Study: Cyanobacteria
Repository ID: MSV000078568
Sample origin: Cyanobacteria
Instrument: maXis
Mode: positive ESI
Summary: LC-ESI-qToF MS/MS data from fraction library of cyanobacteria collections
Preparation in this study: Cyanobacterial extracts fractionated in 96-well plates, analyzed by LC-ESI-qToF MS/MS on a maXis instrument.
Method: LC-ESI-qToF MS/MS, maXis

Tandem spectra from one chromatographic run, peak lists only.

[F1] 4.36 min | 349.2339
mz: 128.9494 143.0451 161.0965 222.8894 243.1431 272.1294 282.9147 287.2464 315.1734 321.9119 328.9960 340.8700 347.1918 349.2331
int: 6 7 6 8 7 6 16 9 11 7 7 6 6 100

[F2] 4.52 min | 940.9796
mz: 434.9433 648.7568 665.7478 742.2065 746.3984 793.6191 803.6026 843.6171 845.1382 858.6385 893.3450
int: 74 74 66 100 74 70 66 72 100 68 77

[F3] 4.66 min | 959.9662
mz: 225.1113 409.8426 442.4971 509.5234 723.7299 775.6896 816.1085 821.3878 843.6922 873.4453 890.7888 944.9651 958.0078 959.9634
int: 3 3 2 2 3 3 2 3 3 3 2 3 4 100

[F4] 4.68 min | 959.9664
mz: 191.0688 425.8963 705.0950 734.2031 740.2285 784.7791 814.6194 815.1819 830.6487 837.0109 865.1417 869.9547 957.9774 959.9647
int: 2 2 2 2 2 2 2 3 2 2 2 2 3 100

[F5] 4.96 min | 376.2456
mz: 219.0313 234.1822 261.1866 261.8787 276.2388 280.9094 303.1215 331.8828 333.8763 339.8672 352.9181 356.6582 374.1979 376.2436
int: 5 10 5 5 5 7 5 5 6 5 5 5 5 100

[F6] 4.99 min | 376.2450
mz: 148.1069 165.0511 213.2088 217.8841 234.1830 235.1805 276.0801 280.9095 301.1714 307.1999 321.9188 337.8852 338.7125 376.2447
int: 5 6 5 6 8 5 5 6 10 5 7 5 5 100

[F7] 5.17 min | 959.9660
mz: 280.1894 456.4512 498.4954 759.6431 821.9075 846.0994 846.7017 864.6566 868.6936 878.7537 889.6492 941.4719 957.9810 959.9665
int: 2 2 3 2 2 3 2 3 2 2 2 3 4 100

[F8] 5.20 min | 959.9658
mz: 228.1256 485.2322 671.7392 721.6543 813.6887 820.1509 829.1929 840.1767 870.9124 881.3574 901.9621 941.9830 957.9869 959.9653
int: 2 2 2 2 2 2 2 2 2 2 2 2 2 100

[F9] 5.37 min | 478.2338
mz: 247.1753 276.9305 327.2254 333.0040 354.8637 383.8874 408.9204 418.4862 422.8746 429.1887 435.5246 438.3578 463.2755 478.2311
int: 3 2 2 2 3 2 2 2 3 2 2 2 2 100

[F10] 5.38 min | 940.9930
mz: 616.7278 677.4095 745.1754 781.0035 844.3572 846.6660 875.9882 877.2256 882.1370 892.7501 894.6719 896.2562 921.9761
int: 75 83 73 79 90 100 77 67 71 71 69 69 71

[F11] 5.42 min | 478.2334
mz: 177.0518 244.1183 401.8795 407.1273 435.8070 436.1852 462.8900 470.1162 478.2336
int: 1 1 1 1 1 1 1 1 100

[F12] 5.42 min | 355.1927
mz: 135.1168 138.0897 144.0799 166.9331 198.0674 212.1992 213.2017 321.0265 325.1773 327.1822 330.0143 335.2560 353.1186 355.1935
int: 9 7 7 6 7 17 18 9 19 7 9 8 7 100

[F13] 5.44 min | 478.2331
mz: 478.1549 478.2338
int: 1 100

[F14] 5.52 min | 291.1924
mz: 160.1353 166.8715 172.9891 214.9152 219.1694 220.9353 255.1112 256.1165 257.1096 273.2105 276.2356 284.0740 289.1783 291.1925
int: 6 6 6 6 13 10 10 9 9 7 6 7 12 100

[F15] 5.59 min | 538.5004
mz: 146.0143 451.4893 480.4774 489.4861 489.9878 498.4901 498.5842 498.9924 507.4958 507.9969 510.0004 510.5033 518.9970 528.4945
int: 10 14 15 22 14 100 12 44 81 13 27 12 13 14

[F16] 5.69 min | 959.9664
mz: 301.1806 346.0410 456.3149 695.0318 838.2900 873.1689 878.6766 879.7034 891.2345 894.6483 916.7201 941.4898 957.9968 959.9666
int: 2 3 3 2 3 2 3 2 3 3 3 3 3 100

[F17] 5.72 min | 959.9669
mz: 337.1647 706.4487 726.8924 754.2872 759.6207 823.7167 826.9073 834.6863 867.5964 878.7826 911.7311 948.0416 957.9835 959.9650
int: 2 2 3 2 2 3 2 2 2 3 3 2 5 100

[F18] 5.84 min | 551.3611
mz: 263.1299 264.1340 281.1409 295.1571 296.1632 299.1542 301.1773 313.1688 314.1732 331.1798 360.2472 526.9946 537.3713 551.3597
int: 49 7 33 48 13 18 6 58 8 16 6 7 8 100

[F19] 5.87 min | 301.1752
mz: 157.1072 158.9412 161.1468 183.0337 189.1698 191.0606 202.0394 237.0000 247.0220 257.1335 265.2527 281.1396 283.2493 301.1753
int: 3 3 4 3 3 3 4 4 4 3 3 3 3 100

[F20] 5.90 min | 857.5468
mz: 210.8092 260.7301 296.1690 301.1747 302.1798 303.1728 423.1899 551.3595 571.3175 573.3450 579.3610 580.3555 851.5068 857.5403
int: 5 5 5 100 23 7 5 5 4 11 9 9 5 56

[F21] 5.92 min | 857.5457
mz: 191.2064 301.1743 301.2260 302.1786 319.1534 328.1874 449.8626 471.1784 573.3355 577.3358 579.3585 580.3585 589.2947 857.5418
int: 5 100 5 19 5 6 5 5 10 7 27 9 7 55

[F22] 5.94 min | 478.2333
mz: 231.1112 273.1479 279.1939 280.1910 282.1048 313.1762 329.2194 340.2745 351.1848 352.1320 391.2261 410.2617 435.1218 478.2322
int: 1 2 4 2 2 2 1 2 3 2 2 2 2 100

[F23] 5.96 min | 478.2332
mz: 220.1816 265.8975 301.2117 334.8335 351.1960 362.8454 405.0417 422.3714 434.6612 435.0223 436.9631 456.6977 475.3240 478.2327
int: 2 2 2 2 3 2 2 2 2 2 3 2 2 100

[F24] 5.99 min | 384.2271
mz: 190.1676 234.1811 235.1908 263.1346 269.0987 295.1562 296.1554 304.2176 313.1671 335.8541 340.8771 341.1565 342.8791 384.2264
int: 4 18 4 5 7 7 4 4 18 4 4 5 5 100

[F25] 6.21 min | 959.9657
mz: 294.1378 539.0145 639.7090 648.6401 748.7763 845.7515 859.7059 861.7496 865.8209 867.1039 877.1254 891.9752 957.9741 959.9644
int: 4 4 4 4 4 4 4 4 4 4 4 5 6 100

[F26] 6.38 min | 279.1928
mz: 121.1011 135.1168 165.9036 183.9180 200.1062 219.0224 231.0688 234.8997 240.0338 243.1739 248.9307 277.1356 277.1742 279.1935
int: 4 4 4 4 4 4 4 7 3 5 3 6 14 100

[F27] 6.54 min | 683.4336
mz: 161.0357 172.1027 265.1223 453.1275 480.7790 545.4752 550.8340 571.2983 593.8322 634.0384 634.6198 648.7364 680.3538 683.4305
int: 9 9 8 8 8 14 10 11 8 9 8 10 16 100

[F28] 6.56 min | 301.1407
mz: 180.9823 187.0814 224.1090 231.1293 234.1163 237.9569 245.1113 251.2170 257.9192 258.2773 263.8664 267.2004 281.1495 301.1411
int: 6 6 9 8 7 7 7 7 7 10 10 6 6 100

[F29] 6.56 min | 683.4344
mz: 212.1956 215.1369 384.1604 405.3102 426.8868 439.7924 448.3694 477.8682 593.2261 639.0297 642.1982 680.5107 681.4041 683.4297
int: 5 6 5 5 6 5 5 6 5 6 5 5 4 100

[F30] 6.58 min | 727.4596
mz: 273.1380 329.1905 372.0435 419.1949 427.2076 490.7805 500.3640 530.7612 641.3310 655.7203 664.7159 682.7816 691.1855 727.4587
int: 2 3 3 4 2 3 3 2 3 3 2 2 3 100

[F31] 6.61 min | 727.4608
mz: 107.9704 259.1063 372.1086 419.1743 421.2960 434.9680 574.7761 612.4348 634.7650 640.2676 642.3039 651.3190 654.9150 727.4579
int: 3 3 3 3 3 4 3 3 3 3 3 3 3 100

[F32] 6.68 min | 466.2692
mz: 177.0544 217.0297 279.0309 320.0108 354.8785 372.9229 430.2942 461.2298 463.2959 463.7723 463.8881 464.2424 464.3022 466.2655
int: 8 9 7 7 8 9 9 9 49 11 11 9 29 100

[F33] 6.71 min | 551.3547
mz: 127.0308 158.9612 172.9785 271.1523 289.1211 304.1375 320.9158 321.1369 366.9055 392.6918 464.4842 465.2497 526.9954 551.3530
int: 5 4 6 6 5 4 5 5 5 5 6 13 5 100

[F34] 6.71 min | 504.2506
mz: 155.0657 200.0973 221.1305 222.1527 243.1210 251.1936 289.9169 353.8407 392.8654 438.8745 439.7923 485.3427 487.3209 504.2469
int: 38 20 21 23 24 20 21 20 20 23 21 25 21 100

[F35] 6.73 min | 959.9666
mz: 107.9622 382.2514 419.2276 463.1599 534.2795 620.5893 652.2645 699.2568 722.7505 836.2339 903.6780 917.0997 925.9935 959.9652
int: 2 2 2 2 2 2 2 2 2 2 2 2 2 100

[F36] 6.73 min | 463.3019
mz: 155.0683 156.0723 170.0488 171.0756 198.0954 266.8817 353.1823 353.2945 365.1313 368.3444 393.8603 458.1833 461.2430 463.3039
int: 7 8 8 12 11 9 9 8 8 7 7 7 7 100

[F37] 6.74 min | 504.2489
mz: 302.8824 308.2297 311.0139 345.8633 352.9018 381.1859 387.1780 407.2158 410.8103 411.0362 421.2139 485.3445 485.3942 504.2477
int: 23 30 30 21 21 23 23 27 22 22 34 21 22 100

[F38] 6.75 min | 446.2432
mz: 386.9352 446.2435
int: 1 100

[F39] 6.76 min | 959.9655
mz: 226.9486 288.9182 727.8801 755.1238 756.3439 801.7699 848.0742 856.5751 860.4123 888.0168 920.0252 959.9625
int: 7 7 12 5 5 7 5 6 6 7 6 100

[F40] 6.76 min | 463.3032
mz: 243.9349 282.1115 337.1647 361.8679 365.1609 377.1953 391.2261 397.1733 416.2052 419.8431 420.1856 428.2367 461.1959 463.3025
int: 7 7 7 6 6 11 7 7 6 7 6 6 6 100

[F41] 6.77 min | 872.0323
mz: 111.0550 146.0744 258.1462 362.7316 384.9020 446.2419 447.2456 448.2387 449.2456 450.2646 534.9559 634.8807 773.1971 829.9721
int: 10 6 6 6 6 100 50 52 22 8 7 6 7 7

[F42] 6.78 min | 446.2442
mz: 446.2441
int: 100

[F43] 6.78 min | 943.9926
mz: 309.1353 444.8531 522.5852 719.8958 748.7327 782.6951 818.1566 829.6795 839.2177 852.2407 852.9962 863.1816 893.7314 943.9920
int: 9 8 8 12 10 10 8 11 11 11 11 9 10 100

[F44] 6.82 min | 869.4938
mz: 446.2440 447.2449 448.2417 449.2441
int: 100 22 35 15

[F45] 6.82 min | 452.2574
mz: 99.9858 120.0825 169.0432 264.9019 282.8340 289.0162 302.9134 320.8802 323.2590 354.3763 374.1694 448.2576 449.2439 450.2463
int: 7 8 7 8 8 7 10 7 7 6 7 6 100 13

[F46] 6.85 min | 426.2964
mz: 132.0793 133.0634 168.0564 169.0411 281.2230 288.9228 371.8095 385.1747 392.2325 393.2343 394.2356 395.2361 424.2594 426.2977
int: 4 4 12 11 4 5 4 5 40 10 19 8 12 100

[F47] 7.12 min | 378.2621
mz: 107.9663 123.1157 136.8412 234.1866 235.1773 239.9228 264.2351 292.0083 299.2494 331.2159 335.2451 375.2593 376.2471 378.2610
int: 5 5 5 6 7 5 5 7 5 7 5 11 26 100

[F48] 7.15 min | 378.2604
mz: 167.0669 196.0975 223.0883 228.1495 229.0703 234.1827 247.9018 286.0599 337.1976 343.1628 375.2493 376.2466 376.7457 378.2609
int: 4 2 2 2 3 10 3 3 3 2 4 6 2 100

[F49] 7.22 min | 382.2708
mz: 235.1803 236.1856 247.1314 273.1412 289.1753 307.2589 311.1823 313.1938 331.3679 341.1451 353.7472 379.2619 380.2662 382.2717
int: 5 5 5 6 6 7 5 7 5 5 8 10 9 100

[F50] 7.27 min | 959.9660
mz: 158.9613 297.1804 506.2851 524.8173 581.2939 765.6683 860.8037 867.2860 895.8156 899.1785 907.2296 949.0472 957.9803 959.9655
int: 3 3 3 3 3 3 4 3 3 3 3 3 3 100

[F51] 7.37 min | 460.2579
mz: 133.1047 193.1018 212.2015 262.1464 263.1427 280.1571 331.2122 355.1299 376.2823 377.1901 408.7313 433.3881 457.2719 460.2594
int: 4 3 4 7 4 5 3 4 3 4 3 4 4 100

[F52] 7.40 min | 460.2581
mz: 130.0364 212.2131 239.0912 262.1364 288.1136 288.9259 314.8656 324.8893 389.2052 410.9837 417.7414 424.8578 440.1473 460.2572
int: 4 4 4 7 4 5 4 4 4 4 5 5 4 100

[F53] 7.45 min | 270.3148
mz: 97.0601 114.0895 121.1011 131.0916 193.1239 194.9037 205.9452 217.8487 224.9082 232.0592 240.1664 268.1936 268.2633 270.3136
int: 9 8 18 9 8 10 9 10 9 10 10 14 14 100

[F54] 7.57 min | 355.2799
mz: 141.1186 142.1205 218.9311 222.9040 231.9107 235.1316 242.9102 248.8648 305.1902 317.2328 325.2231 331.2976 353.2721 355.2802
int: 8 9 8 8 9 10 10 8 11 8 9 9 9 100

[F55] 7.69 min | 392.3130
mz: 150.0914 164.1045 220.1658 221.1746 222.1771 236.1593 238.1797 250.1774 251.1781 264.1921 276.1968 374.3012 375.2995 392.3120
int: 7 6 10 26 23 8 7 35 6 5 5 25 8 100

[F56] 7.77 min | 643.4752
mz: 195.1705 291.0568 304.1653 325.2195 333.1638 392.3269 393.3192 459.9400 482.2944 510.8630 511.7946 543.7937 596.8206 643.4745
int: 2 2 2 2 2 2 2 2 2 2 2 2 2 100

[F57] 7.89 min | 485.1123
mz: 170.9558 174.0508 267.1288 285.8242 293.2135 307.0845 350.8781 407.3924 431.1907 456.8549 463.2583 476.8897 479.1714 485.1115
int: 8 8 8 8 9 9 9 7 11 9 9 9 8 100

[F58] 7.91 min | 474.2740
mz: 107.0892 135.0497 200.9545 213.0721 226.9515 258.2069 370.9962 397.3518 437.7996 443.2803 451.0834 472.2505 472.3405 474.2739
int: 3 2 3 2 2 2 2 2 2 2 2 3 4 100

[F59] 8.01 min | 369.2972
mz: 183.1225 197.1189 220.9352 243.0869 252.8872 254.9042 301.0182 323.3163 329.2483 333.2801 356.9062 367.2311 367.2878 369.2968
int: 3 3 2 3 3 3 3 3 3 3 3 4 6 100

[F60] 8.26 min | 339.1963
mz: 143.1472 158.1225 195.1371 238.1994 257.1015 279.1900 280.1982 291.8518 294.8960 309.1901 318.8867 319.2565 337.2742 339.1968
int: 1 2 1 1 1 19 3 1 1 2 1 1 2 100

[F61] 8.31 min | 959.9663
mz: 181.1215 226.9531 349.1429 467.5476 485.5693 504.2804 609.6257 722.7286 761.2065 763.9381 820.8458 912.2897 958.0111 959.9634
int: 4 5 5 5 4 5 6 5 5 5 5 4 4 100

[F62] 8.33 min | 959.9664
mz: 158.9687 243.9627 281.0994 701.3105 813.6367 820.3161 820.8378 835.8191 853.8973 868.9742 871.7399 897.5076 916.6532 959.9653
int: 6 7 4 4 5 6 4 4 6 4 4 4 5 100

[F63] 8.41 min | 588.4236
mz: 91.0576 190.0577 225.0903 234.1844 301.1839 398.1893 421.2144 447.2533 480.2640 499.9856 584.3447 585.8329 586.5406 588.4215
int: 3 5 4 7 3 5 3 4 4 4 4 3 4 100

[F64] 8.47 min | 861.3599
mz: 385.1384 395.1708 459.1889 487.1538 507.7860 555.1912 678.3045 682.3549 709.4456 720.3334 731.7941 763.7976 812.2974 812.4165
int: 78 100 83 91 89 80 83 95 78 100 77 85 83 80

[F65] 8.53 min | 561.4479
mz: 121.1033 140.0637 226.9510 248.1244 254.1898 288.9190 290.9244 356.9100 362.9326 506.2223 558.6720 559.2221 559.3785 561.4472
int: 3 2 2 2 2 6 2 2 2 2 2 2 17 100

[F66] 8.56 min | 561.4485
mz: 220.9332 246.0626 276.1693 288.9209 338.6501 352.9841 424.8967 427.9485 452.3145 452.4076 459.3087 558.9920 559.3784 561.4479
int: 3 2 2 4 2 2 3 2 2 2 2 2 13 100

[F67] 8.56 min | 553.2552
mz: 310.8665 312.8734 313.2996 348.8902 397.2567 411.2945 419.3336 419.8677 454.9809 487.8924 536.9922 537.4862 538.4833 553.2562
int: 7 10 10 8 10 10 8 8 8 8 7 8 8 100

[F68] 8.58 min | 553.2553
mz: 112.9952 158.9673 195.0649 336.2590 419.1814 478.2991 493.1512 518.8203 528.9818 533.3782 537.2647 538.0093 539.5092 553.2563
int: 2 2 3 2 4 3 2 2 2 2 2 3 2 100

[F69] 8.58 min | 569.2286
mz: 109.1005 155.1005 167.0412 212.1966 213.2146 226.9542 228.1946 229.0071 257.0410 330.8791 362.9187 432.9491 457.7658 569.2274
int: 11 7 9 13 9 18 12 8 8 9 13 9 7 100

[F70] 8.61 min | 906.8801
mz: 223.0913 226.9517 362.9270 430.9045 464.1824 553.2546 568.2343 569.2339 711.3016 763.7934 903.8687 904.3730 904.8845 906.8792
int: 5 5 5 6 5 9 5 5 6 6 7 6 9 100

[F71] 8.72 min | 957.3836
mz: 158.1042 216.9244 324.1115 391.2459 430.9182 587.9831 659.2471 718.7271 754.0087 819.7973 869.0922 894.1782 903.7559 955.4358
int: 89 93 89 75 100 96 78 71 75 95 93 85 75 100

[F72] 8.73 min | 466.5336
mz: 98.0942 157.1022 242.2829 246.9688 315.8447 330.9044 410.2335 423.1529 463.3954 464.3171 466.5348
int: 6 6 4 7 4 4 4 4 5 6 100

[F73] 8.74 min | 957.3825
mz: 132.9899 199.1164 221.0891 350.9937 389.1306 396.1877 476.2684 481.2088 690.2545 703.3151 756.8091 830.7176 840.2675 957.3835
int: 66 64 69 75 72 69 80 78 66 86 100 66 62 66

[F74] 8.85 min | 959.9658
mz: 366.1665 540.2235 725.3265 777.7810 777.8754 817.2577 856.8666 880.7841 908.9269 956.4260 956.9027 957.4054 957.9855 959.9645
int: 7 8 8 8 7 7 8 7 8 20 16 17 8 100

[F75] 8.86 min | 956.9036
mz: 249.1758 493.1734 496.1082 503.5257 631.3702 638.7482 642.9654 888.2424 904.2706 904.8871 907.8532 953.5673 953.6231 956.9021
int: 48 51 52 56 56 49 52 51 49 49 51 61 58 100

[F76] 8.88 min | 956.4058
mz: 135.0035 149.1429 203.0421 226.9455 309.1248 514.6895 517.2709 582.2441 725.8034 813.3361 896.1727 952.5633 953.9167 956.4057
int: 21 22 24 34 33 21 20 19 20 20 19 27 23 100

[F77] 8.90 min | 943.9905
mz: 155.0781 173.0859 226.9507 233.1733 531.2383 582.3595 690.9345 810.7273 844.0045 858.7376 882.3617 889.8979 902.4877 943.9911
int: 9 9 13 9 8 8 9 8 8 8 8 10 8 100

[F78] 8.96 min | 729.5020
mz: 170.8257 226.9515 279.9860 366.2615 376.2448 377.2482 379.2569 727.4810 729.4993
int: 4 5 4 4 100 24 4 5 57

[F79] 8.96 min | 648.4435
mz: 155.1054 212.2095 230.9236 279.1907 280.2025 290.2064 330.2398 344.9679 374.2239 392.2396 392.3646 393.2456 394.2396 648.4373
int: 7 7 7 16 7 14 11 9 11 100 8 17 11 48

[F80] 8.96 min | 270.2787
mz: 120.9740 157.1770 242.7612 267.8840 268.1545 270.2788
int: 5 5 5 4 8 100

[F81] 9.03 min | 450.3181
mz: 99.0784 189.9892 226.9485 266.2847 290.6970 295.2689 301.1495 303.2912 310.2912 347.1822 362.1585 390.2957 395.2005 450.3174
int: 2 2 2 3 2 3 2 2 2 2 2 24 3 100

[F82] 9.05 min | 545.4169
mz: 277.1227 335.1941 431.1619 498.4878 498.9955 499.9941 506.2715 507.4919 510.0135 519.0082 541.8046 543.2852 543.3584 545.4164
int: 6 8 7 19 9 7 7 11 7 7 7 10 8 100

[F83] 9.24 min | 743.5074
mz: 158.9637 226.9523 234.1895 275.1284 354.2603 389.2760 391.1986 472.9428 605.3581 631.3892 664.7930 708.5611 741.4968 743.5045
int: 5 9 6 5 5 4 5 5 5 5 4 5 5 100

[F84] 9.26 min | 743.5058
mz: 238.1290 321.1764 381.2817 386.8922 406.2204 435.2714 605.3534 621.5219 695.2155 727.3971 740.5004 741.1713 741.5032 743.5059
int: 4 4 4 4 3 3 5 4 5 5 4 4 11 100

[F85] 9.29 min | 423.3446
mz: 177.1075 218.9135 282.1584 288.0562 288.9228 308.9149 343.1997 385.2379 423.3411
int: 6 7 6 7 13 6 6 6 100

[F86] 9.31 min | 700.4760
mz: 158.9631 226.9482 245.1134 289.1056 291.1223 302.2212 430.9100 487.2693 488.2772 489.2809 491.2775 566.8768 698.4585 700.4753
int: 3 8 3 3 10 2 7 3 3 14 2 3 19 100

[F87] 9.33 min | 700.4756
mz: 226.9479 234.1785 288.9147 291.1193 362.9199 430.9125 434.8684 487.2682 489.2818 490.2861 498.9024 502.3102 698.4550 700.4731
int: 11 5 5 12 4 16 3 4 35 5 8 4 14 100

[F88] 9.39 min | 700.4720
mz: 171.1147 221.1454 226.9534 242.9397 291.1209 292.1298 349.2399 430.9087 489.2823 490.2823 502.3144 503.3276 599.3015 700.4742
int: 4 4 17 4 15 5 4 6 48 10 4 5 4 100

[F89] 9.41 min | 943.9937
mz: 92.0594 125.0912 219.1374 226.9512 268.9799 403.1495 578.8588 634.9260 744.8660 794.2250 807.4553 849.2111 888.2188 943.9874
int: 9 8 8 21 8 10 8 10 9 8 8 10 10 100

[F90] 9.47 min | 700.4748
mz: 158.9650 220.9353 226.9485 291.1171 316.1915 360.8842 424.8908 430.9104 431.9310 489.2799 490.2800 493.8765 502.3213 700.4755
int: 7 7 22 12 7 9 17 13 8 43 16 8 15 100

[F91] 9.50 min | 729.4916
mz: 226.9492 248.1244 248.1495 317.1371 321.2477 376.2477 377.2514 488.8601 528.3248 619.3256 674.7807 686.4741 711.4568 729.4903
int: 6 5 6 6 6 20 15 8 6 6 7 5 6 100
